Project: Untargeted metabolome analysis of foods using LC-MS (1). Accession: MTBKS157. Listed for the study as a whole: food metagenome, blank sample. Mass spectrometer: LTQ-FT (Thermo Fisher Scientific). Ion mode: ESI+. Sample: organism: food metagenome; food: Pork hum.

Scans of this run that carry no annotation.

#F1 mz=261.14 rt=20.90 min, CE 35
above 50% of base peak: 147.98. 20-50%: 243.05. 5-20%: 85.93. below 5%: 130.00	215.17.

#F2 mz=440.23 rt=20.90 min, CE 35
above 50% of base peak: 215.17	348.22	380.21	381.30	423.25. 20-50%: 305.16	383.33	405.26	406.19	422.33. 5-20%: 191.12	232.24	266.39	294.35	302.98	304.18	320.33	337.26	341.38	349.27	365.36	382.49	384.67	388.32	398.40	419.02	424.27	430.74.

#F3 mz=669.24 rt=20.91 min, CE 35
above 50% of base peak: 324.10	478.30	518.16	650.89. 20-50%: 500.02	633.07. 5-20%: 325.02	345.16	486.54	532.11	579.43.

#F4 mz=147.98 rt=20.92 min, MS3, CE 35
above 50% of base peak: 129.93. 5-20%: 101.94.

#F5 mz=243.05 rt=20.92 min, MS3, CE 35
above 50% of base peak: 215.12	226.09. 20-50%: 86.03. 5-20%: 130.16	144.92	206.97.

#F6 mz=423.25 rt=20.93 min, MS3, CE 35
above 50% of base peak: 215.08	348.26	380.39. 20-50%: 288.46	381.30.

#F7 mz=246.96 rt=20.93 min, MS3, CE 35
above 50% of base peak: 229.00. 20-50%: 219.10	229.96. 5-20%: 199.03	204.97. below 5%: 212.15.

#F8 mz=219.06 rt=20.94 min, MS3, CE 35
above 50% of base peak: 171.12.

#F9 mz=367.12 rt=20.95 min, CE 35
above 50% of base peak: 205.10. 5-20%: 349.23.

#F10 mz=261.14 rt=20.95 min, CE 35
above 50% of base peak: 147.99. 20-50%: 243.01. 5-20%: 85.96	129.99	215.23. below 5%: 237.68.

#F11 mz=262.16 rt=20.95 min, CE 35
above 50% of base peak: 144.94. 20-50%: 84.93	148.07. 5-20%: 149.06	184.95	202.91	204.21	216.06	244.09. below 5%: 86.92	245.04	246.97.

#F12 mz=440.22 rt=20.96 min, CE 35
above 50% of base peak: 215.16	348.21	380.32	422.56	423.33. 20-50%: 232.21	341.21	381.34. 5-20%: 191.14	194.76	244.29	277.13	284.70	294.24	305.41	309.59	320.29	337.46	364.34	365.20	366.41	383.42	398.28	405.62	424.33	430.92. below 5%: 171.95	323.01.

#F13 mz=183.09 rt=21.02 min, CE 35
above 50% of base peak: 164.93. 20-50%: 146.88. 5-20%: 129.00. below 5%: 141.82.

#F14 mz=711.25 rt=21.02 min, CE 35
above 50% of base peak: 367.19. 5-20%: 218.17	355.06	492.27	675.10. below 5%: 549.28.

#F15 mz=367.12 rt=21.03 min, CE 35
above 50% of base peak: 205.08. below 5%: 318.07	348.09	349.20.

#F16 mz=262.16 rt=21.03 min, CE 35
above 50% of base peak: 144.99. 20-50%: 84.95. 5-20%: 144.38	147.97	149.04	184.98	203.12	204.09	244.15. below 5%: 242.55.

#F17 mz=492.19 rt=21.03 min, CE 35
above 50% of base peak: 147.98. 20-50%: 330.18	447.98	457.02	481.06. 5-20%: 262.88	292.43	325.18	344.77	367.35	369.89	378.73	384.91	393.49	401.96	408.71	410.66	423.95	431.42	450.03	473.55	474.38	482.70	483.50. below 5%: 183.05	213.29	311.97	468.96.

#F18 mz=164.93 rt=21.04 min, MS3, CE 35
above 50% of base peak: 146.86. 20-50%: 128.98. 5-20%: 110.94.

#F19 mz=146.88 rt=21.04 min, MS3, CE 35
above 50% of base peak: 68.99	129.03. 5-20%: 110.88.

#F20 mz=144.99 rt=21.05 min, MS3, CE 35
above 50% of base peak: 84.94.

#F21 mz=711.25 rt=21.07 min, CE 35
above 50% of base peak: 367.12.

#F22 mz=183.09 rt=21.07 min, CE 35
above 50% of base peak: 164.97. 20-50%: 146.81. 5-20%: 128.95. below 5%: 141.86.

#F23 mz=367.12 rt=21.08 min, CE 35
above 50% of base peak: 205.07.

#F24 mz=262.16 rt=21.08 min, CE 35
above 50% of base peak: 144.94. 20-50%: 84.93. 5-20%: 185.08	203.00	204.27	244.06. below 5%: 148.13.

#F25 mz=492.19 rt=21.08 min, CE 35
above 50% of base peak: 147.97. 20-50%: 183.00	330.17	443.71	483.16. 5-20%: 156.08	179.54	211.16	228.03	237.26	267.04	311.09	331.09	339.23	345.11	361.29	402.56	412.62	439.25	445.07	448.03	455.98. below 5%: 265.11	288.95	396.11	474.30.

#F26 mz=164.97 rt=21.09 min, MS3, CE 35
above 50% of base peak: 146.92. 20-50%: 128.98.

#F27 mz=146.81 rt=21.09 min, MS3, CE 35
above 50% of base peak: 68.86. 20-50%: 110.64	129.03. 5-20%: 86.83. below 5%: 101.17	111.26.

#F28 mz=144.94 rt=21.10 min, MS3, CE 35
above 50% of base peak: 84.91.

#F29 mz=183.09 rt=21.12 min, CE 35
above 50% of base peak: 164.97. 20-50%: 146.84. 5-20%: 128.92	141.93.

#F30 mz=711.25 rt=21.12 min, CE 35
above 50% of base peak: 367.41. 20-50%: 613.05. 5-20%: 366.80	566.56. below 5%: 694.33.
